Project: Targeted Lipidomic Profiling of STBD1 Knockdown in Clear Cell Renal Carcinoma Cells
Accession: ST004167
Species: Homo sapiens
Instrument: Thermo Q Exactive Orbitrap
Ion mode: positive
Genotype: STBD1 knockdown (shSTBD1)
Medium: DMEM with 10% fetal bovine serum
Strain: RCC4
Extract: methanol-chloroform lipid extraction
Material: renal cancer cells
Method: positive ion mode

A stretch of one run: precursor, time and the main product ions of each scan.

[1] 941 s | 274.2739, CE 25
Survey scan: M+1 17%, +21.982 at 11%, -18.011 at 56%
274.138 2
274.180 3
274.226 3
274.274 100

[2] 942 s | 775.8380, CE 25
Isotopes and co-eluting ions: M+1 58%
193.963 1
254.248 27
310.311 1
522.598 21
775.838 100

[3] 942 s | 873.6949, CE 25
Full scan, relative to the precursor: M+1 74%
81.071 3
85.102 2
95.086 2
97.077 5
184.074 5
351.231 4
523.475 7
545.456 8
595.481 3
617.454 8
645.487 7
754.765 2
870.218 3
873.694 100

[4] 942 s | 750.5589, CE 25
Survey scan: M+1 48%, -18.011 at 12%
88.113 100
90.940 3
97.483 5
103.222 3
104.301 3
123.266 3
209.385 3

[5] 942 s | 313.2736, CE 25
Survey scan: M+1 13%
81.071 42
182.024 25
226.752 25
271.226 51
313.273 100

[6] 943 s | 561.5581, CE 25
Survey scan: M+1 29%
276.694 1
294.205 1
367.963 1
561.558 100

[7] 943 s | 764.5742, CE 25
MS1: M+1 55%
102.128 100

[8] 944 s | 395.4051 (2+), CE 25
83.766 3
143.975 3
144.484 3
154.823 3
173.836 3
187.641 4
194.820 3
337.850 13
386.892 95
387.393 32
395.406 100
522.593 4
731.021 4
732.742 6

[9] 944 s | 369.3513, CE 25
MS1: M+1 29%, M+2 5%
81.071 15
95.086 35
117.966 14
135.117 31
147.117 17
149.132 26
161.133 42
175.148 24
230.065 17
317.688 18
369.351 100

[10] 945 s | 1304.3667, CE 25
230.052 100
299.730 80
549.237 92
920.855 89

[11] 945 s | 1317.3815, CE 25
177.794 65
217.749 62
230.208 66
685.512 73
755.625 71
1040.210 92
1300.933 100

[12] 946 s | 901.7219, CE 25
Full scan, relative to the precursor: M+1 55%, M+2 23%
95.086 4
137.082 2
153.028 2
184.073 20
434.347 3
538.957 2
555.631 3
599.505 3
621.490 5
661.090 3
689.015 3
901.724 100

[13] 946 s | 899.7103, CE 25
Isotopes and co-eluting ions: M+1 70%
184.073 9
327.784 5
351.229 6
429.769 5
549.493 6
571.474 5
580.333 5
580.413 15
645.481 9
899.708 100

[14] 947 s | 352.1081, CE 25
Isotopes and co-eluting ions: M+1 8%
102.128 100
230.162 3
311.827 2

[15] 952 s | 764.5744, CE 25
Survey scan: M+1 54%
102.128 100

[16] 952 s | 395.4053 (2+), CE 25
90.258 2
97.482 14
125.880 2
126.184 2
244.286 3
265.136 2
302.102 3
337.851 9
386.892 100
387.394 26
395.406 89
522.594 4
557.804 2
732.744 5

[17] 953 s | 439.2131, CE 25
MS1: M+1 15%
84.157 4
88.113 38
91.735 4
97.480 14
97.486 8
102.128 100
106.657 3
127.081 4
394.619 5

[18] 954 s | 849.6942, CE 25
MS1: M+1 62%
83.972 3
95.086 3
98.879 3
113.108 3
545.455 6
593.453 7
849.693 100

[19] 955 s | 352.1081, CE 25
102.128 100
217.785 5
230.209 6

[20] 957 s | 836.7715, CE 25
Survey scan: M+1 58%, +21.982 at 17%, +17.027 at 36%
136.119 80
146.155 79
171.846 77
184.073 85
271.301 90
407.292 100
438.979 94
564.630 86
613.899 95

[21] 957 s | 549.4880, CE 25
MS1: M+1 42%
79.070 6
81.071 25
83.086 23
85.102 20
95.086 44
97.102 25
109.101 19
111.117 11
121.102 9
123.117 16
135.117 13
137.133 7
211.206 12
549.487 100

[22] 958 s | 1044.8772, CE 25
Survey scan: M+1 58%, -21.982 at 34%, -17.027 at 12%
116.090 2
116.098 5
206.857 1
279.183 1
328.157 1
392.905 1
422.729 1
470.751 1
1005.709 1
1044.878 100

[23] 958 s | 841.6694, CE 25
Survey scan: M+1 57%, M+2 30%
159.892 39
531.740 45
830.053 44
841.665 100

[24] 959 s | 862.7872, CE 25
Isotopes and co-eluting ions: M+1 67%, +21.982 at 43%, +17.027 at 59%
97.480 100
97.487 34
230.392 20
305.083 16

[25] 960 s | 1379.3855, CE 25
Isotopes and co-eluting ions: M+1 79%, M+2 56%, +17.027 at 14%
230.208 74
362.357 76
451.876 76
454.944 71
558.779 91
707.699 100
731.437 82
783.150 77
1366.203 93

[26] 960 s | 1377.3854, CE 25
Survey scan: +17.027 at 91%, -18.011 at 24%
76.914 36
273.072 36
580.436 100
870.654 35

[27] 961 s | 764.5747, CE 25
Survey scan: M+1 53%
102.128 100

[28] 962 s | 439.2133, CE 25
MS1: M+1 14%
83.646 4
88.113 46
97.480 9
97.486 5
102.128 100
103.044 5
103.802 4
115.598 4
297.432 4

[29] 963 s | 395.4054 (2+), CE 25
97.479 3
97.485 9
230.168 3
337.850 8
338.352 5
372.880 3
386.892 100
387.394 31
395.406 95
401.563 3
522.598 4
527.961 2
565.637 3
732.741 4

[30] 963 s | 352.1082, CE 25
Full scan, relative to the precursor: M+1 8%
76.907 4
102.128 100
163.834 4
